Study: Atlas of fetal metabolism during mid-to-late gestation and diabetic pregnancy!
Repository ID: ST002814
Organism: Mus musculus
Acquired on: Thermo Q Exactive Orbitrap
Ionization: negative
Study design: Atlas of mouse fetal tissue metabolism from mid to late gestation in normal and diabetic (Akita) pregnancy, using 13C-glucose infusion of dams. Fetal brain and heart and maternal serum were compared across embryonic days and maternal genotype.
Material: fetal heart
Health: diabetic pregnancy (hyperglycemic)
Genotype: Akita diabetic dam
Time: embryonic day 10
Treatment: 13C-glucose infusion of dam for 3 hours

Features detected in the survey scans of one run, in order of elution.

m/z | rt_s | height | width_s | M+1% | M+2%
154.026 | 421 | 2.8e5 | 20 | - | -
140.974 | 421 | 2.3e5 | 23 | - | -
142.971 | 421 | 2.2e5 | 23 | - | -
195.975 | 421 | 1.8e5 | 23 | - | -
288.119 | 421 | 1.7e5 | 20 | - | -
485.281 | 421 | 1.6e5 | 14 | 26 | -
193.978 | 421 | 1.4e5 | 20 | - | -
87.971 | 421 | 1.3e5 | 20 | - | -
197.972 | 421 | 1.1e5 | 23 | - | -
156.023 | 421 | 1.0e5 | 14 | - | -
72.008 | 421 | 9.4e4 | 17 | - | -
301.981 | 421 | 8.1e4 | 20 | - | -
291.209 | 421 | 7.7e4 | 27 | - | -
144.968 | 421 | 7.0e4 | 23 | - | -
356.982 | 421 | 6.4e4 | 17 | - | -
125.945 | 421 | 5.7e4 | 17 | - | -
96.974 | 421 | 5.6e4 | 30 | - | -
303.979 | 421 | 5.4e4 | 20 | - | -
112.014 | 421 | 4.9e4 | 20 | - | -
462.988 | 421 | 4.6e4 | 23 | - | -
286.069 | 421 | 4.6e4 | 20 | - | -
330.480 | 421 | 4.2e4 | 23 | - | -
355.983 | 421 | 3.8e4 | 23 | - | -
339.199 | 421 | 3.6e4 | 27 | - | -
316.240 | 421 | 3.6e4 | 13 | - | -
305.976 | 421 | 3.4e4 | 20 | - | -
119.046 | 421 | 3.1e4 | 14 | - | -
108.918 | 421 | 2.9e4 | 27 | - | -
106.921 | 421 | 2.8e4 | 17 | - | -
248.043 | 421 | 2.1e4 | 20 | - | -
220.937 | 424 | 2.3e5 | 39 | - | -
96.972 | 424 | 2.3e5 | 42 | - | -
89.968 | 424 | 9.2e4 | 20 | - | -
96.972 | 424 | 9.1e4 | 33 | - | -
118.035 | 424 | 8.7e4 | 17 | - | -
376.065 | 424 | 6.6e4 | 14 | - | -
123.948 | 424 | 5.2e4 | 20 | - | -
838.003 | 424 | 4.7e4 | 27 | - | -
354.985 | 424 | 4.7e4 | 27 | - | -
329.482 | 424 | 4.7e4 | 27 | - | -
